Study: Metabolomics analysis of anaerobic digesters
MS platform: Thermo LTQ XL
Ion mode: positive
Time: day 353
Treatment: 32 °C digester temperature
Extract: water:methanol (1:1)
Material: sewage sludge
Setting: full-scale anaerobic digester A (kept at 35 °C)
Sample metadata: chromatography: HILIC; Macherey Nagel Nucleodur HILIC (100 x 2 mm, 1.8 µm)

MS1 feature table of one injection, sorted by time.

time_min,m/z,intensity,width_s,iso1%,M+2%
11.83,217.061,1.2e5,12,-,-
11.83,203.972,3.8e4,7,-,-
11.83,212.106,3.2e4,12,-,-
11.83,233.035,2.9e4,11,-,-
11.83,255.017,2.2e4,8,-,-
11.83,330.060,1.8e4,7,-,-
11.83,283.069,1.5e4,26,-,-
11.83,77.070,1.2e4,13,-,-
11.83,551.354,1.0e4,8,-,-
11.85,286.970,3.5e4,31,-,-
11.85,112.895,1.9e4,18,-,-
11.86,308.086,3.1e4,29,-,-
11.86,222.152,1.2e4,10,-,-
11.87,286.107,2.5e4,22,-,-
11.89,464.951,1.5e4,16,-,-
11.90,104.107,3.6e5,9,-,-
11.90,218.943,1.2e5,55,-,-
11.90,325.072,8.5e4,9,-,-
11.90,82.945,2.0e4,16,-,-
11.90,64.001,1.7e4,46,-,-
11.90,114.091,1.3e4,11,-,-
11.90,180.894,1.2e4,10,-,-
11.90,60.063,1.1e4,15,-,-
11.90,262.924,1.1e4,18,-,-
11.92,104.993,1.7e5,4,-,-
11.92,104.994,1.0e5,5,-,-
11.92,308.101,6.7e4,8,-,-
11.92,308.089,3.8e4,6,-,-
11.92,331.081,3.0e4,7,-,-
11.92,104.976,2.4e4,38,-,-
11.92,269.003,2.1e4,12,-,-
11.92,164.113,1.5e4,10,-,-
11.92,302.944,1.3e4,23,-,-
11.93,165.113,4.4e4,8,-,-
11.93,286.098,1.3e4,15,-,-
11.95,261.088,3.0e4,6,-,-
11.96,81.987,7.3e4,73,-,-
11.96,178.924,1.4e4,29,-,-
11.96,122.945,1.2e4,14,-,-
11.98,106.996,1.5e4,10,-,-
11.99,325.073,7.3e4,11,-,-
11.99,165.113,5.8e4,26,-,-
11.99,360.958,3.2e4,21,-,-
11.99,308.104,2.4e4,11,-,-
11.99,194.579,1.2e4,16,-,-
11.99,414.077,1.1e4,5,-,-
11.99,158.012,1.1e4,7,-,-
12.01,82.026,4.3e4,23,-,-
12.01,220.941,1.9e4,45,-,-
12.02,308.087,2.2e4,20,-,-
12.02,510.057,1.1e4,11,-,-
12.05,268.103,2.6e4,31,-,-
12.05,98.918,1.9e4,32,-,-
12.05,391.102,1.1e4,12,-,-
12.05,348.049,1.1e4,16,-,-
12.05,76.503,9.1e3,14,-,-
12.05,104.981,8.3e3,8,-,-
12.08,105.995,5.5e4,7,-,-
12.08,331.080,2.3e4,12,-,-
12.08,173.788,7.9e3,13,-,-
12.09,96.921,5.5e4,60,-,-
12.09,165.109,3.5e4,7,-,-
12.11,286.106,2.7e4,11,-,-
12.11,276.902,1.1e4,13,-,-
12.11,362.025,1.0e4,14,-,-
12.12,265.111,2.2e4,11,-,-
12.12,388.036,1.0e4,6,-,-
12.12,452.635,1.0e4,8,-,-
12.12,215.125,9.4e3,9,-,-
12.14,458.346,1.3e4,10,-,-
12.14,118.086,1.0e4,25,-,-
12.14,277.062,1.0e4,9,-,-
12.15,325.073,6.6e4,11,-,-
12.15,286.122,2.7e4,12,-,-
12.15,222.152,1.3e4,11,-,-
12.15,310.101,1.3e4,5,-,-
12.15,347.031,1.1e4,10,-,-
12.15,107.966,9.7e3,9,-,-
12.17,76.075,1.6e4,28,-,-
12.17,104.986,1.2e4,5,-,-
12.18,140.001,4.9e4,42,-,-
12.20,326.067,4.3e4,10,-,-
12.20,308.102,2.9e4,8,-,-
12.20,288.117,2.2e4,50,-,-
12.21,386.073,1.6e4,56,-,-
12.23,286.254,8.6e3,8,-,-
12.24,101.071,2.2e4,28,-,-
12.24,112.895,1.8e4,24,-,-
12.24,286.124,1.4e4,9,-,-
12.26,78.955,1.8e4,32,-,-
12.26,391.284,1.2e4,25,-,-
12.26,442.961,1.1e4,7,-,-
12.26,510.057,1.0e4,10,-,-
12.26,345.170,9.2e3,6,-,-
12.27,286.106,3.5e4,18,-,-
12.27,164.106,2.2e4,13,-,-
12.27,308.105,2.1e4,4,-,-
12.27,268.099,2.1e4,8,-,-
12.27,324.062,1.6e4,20,-,-
12.27,82.945,1.5e4,24,-,-
12.27,391.224,1.4e4,22,-,-
12.27,65.012,1.1e4,5,-,-
12.27,276.902,1.0e4,9,-,-
12.27,302.944,9.3e3,13,-,-
12.27,194.582,7.8e3,13,-,-
12.29,326.067,5.7e4,19,-,-
12.29,375.251,1.4e4,31,-,-
12.32,82.026,3.2e4,25,-,-
12.32,114.893,1.1e4,20,-,-
12.33,567.328,1.2e4,25,-,-
12.33,610.179,1.0e4,11,-,-
12.35,217.104,1.2e4,16,-,-
12.35,719.502,8.9e3,4,-,-
12.36,697.521,1.2e4,10,68,-
12.37,286.120,3.9e4,7,-,-
12.37,308.088,2.4e4,31,-,-
12.37,122.945,1.5e4,17,-,-
12.37,464.307,1.2e4,9,-,-
12.37,66.149,1.2e4,80,-,-
12.37,193.142,1.1e4,5,-,-
12.37,173.078,9.8e3,13,-,-
12.39,594.207,2.8e4,11,-,-
12.39,286.098,1.8e4,26,-,-
12.40,286.107,3.8e4,16,-,-
12.40,308.089,2.9e4,32,-,-
12.40,146.093,8.8e3,12,-,-
12.43,285.974,1.3e4,20,-,-
12.43,199.180,9.1e3,13,-,-
12.45,450.648,5.7e4,12,-,-
12.45,402.047,1.3e4,11,-,-
12.45,362.025,9.5e3,7,-,-
12.45,65.012,8.3e3,6,-,-
12.46,165.109,5.4e4,19,-,-
12.48,164.106,2.4e4,9,-,-
12.48,120.964,2.2e4,15,-,-
12.48,595.197,1.8e4,25,-,-
12.48,442.961,1.0e4,7,-,-
12.48,601.688,1.0e4,11,-,-
12.48,384.082,8.7e3,9,-,-
12.49,268.097,3.6e4,15,-,-
12.49,451.151,2.7e4,10,-,-
12.49,288.117,2.7e4,30,-,-
12.49,551.355,1.3e4,4,-,-
12.49,256.973,1.2e4,4,-,-
12.49,611.173,9.0e3,6,-,-
12.49,277.061,8.2e3,8,-,-
12.51,502.373,1.1e4,5,-,-
12.51,270.094,1.1e4,5,-,-
12.52,166.106,4.7e4,29,-,-
12.52,366.054,3.2e4,32,-,-
12.52,286.100,1.7e4,17,-,-
12.52,286.254,8.9e3,14,-,-
12.54,601.188,1.8e4,31,-,-
12.54,473.339,1.7e4,8,65,-
12.54,346.163,1.5e4,50,-,-
12.54,464.306,1.2e4,7,-,-
12.55,326.067,6.2e4,33,-,-
12.55,368.051,1.3e4,34,-,-
12.55,219.097,1.2e4,6,-,-
12.57,458.347,1.2e4,9,-,-
12.57,243.287,9.4e3,8,-,-
12.60,451.646,1.5e4,27,-,-
12.61,212.086,3.3e4,82,-,-
12.61,449.216,2.7e4,51,-,-
12.61,391.284,1.4e4,11,-,-
12.61,384.025,1.4e4,15,-,-
12.61,79.991,1.2e4,10,-,-
12.61,286.096,1.1e4,6,-,-
12.63,287.117,2.7e5,110,-,-
12.63,96.921,5.2e4,47,-,-
12.63,82.026,2.4e4,10,-,-
12.63,60.063,2.3e4,7,-,-
12.63,114.091,1.7e4,49,-,-
12.63,414.321,1.2e4,11,-,-
12.63,64.030,1.2e4,26,-,-
12.63,286.126,1.1e4,16,-,-
12.64,165.109,6.1e4,10,-,-
12.64,170.128,3.5e4,35,-,-
12.64,268.084,7.9e3,10,-,-
12.65,164.106,2.9e4,16,-,-
12.65,459.136,2.3e4,10,-,-
12.65,551.355,1.0e4,15,-,-
12.67,610.177,1.1e4,22,-,-
12.68,344.167,2.4e5,43,11,-
12.70,289.113,1.6e4,27,-,-
12.70,324.061,1.2e4,10,-,-
12.70,286.099,1.1e4,12,-,-
12.70,502.372,1.1e4,15,-,-
12.71,165.109,7.2e4,7,-,-
12.71,201.209,8.3e3,8,-,-
12.73,406.073,2.2e4,24,-,-
12.73,64.018,1.3e4,8,-,-
12.73,121.969,1.2e4,16,-,-
12.73,269.100,1.1e4,23,-,-
12.73,220.941,1.1e4,14,-,-
12.73,242.087,1.0e4,10,-,-
12.73,277.061,9.3e3,10,-,-
12.74,458.635,3.9e4,5,-,-
12.74,112.896,1.5e4,5,-,-
12.74,194.587,1.1e4,22,-,-
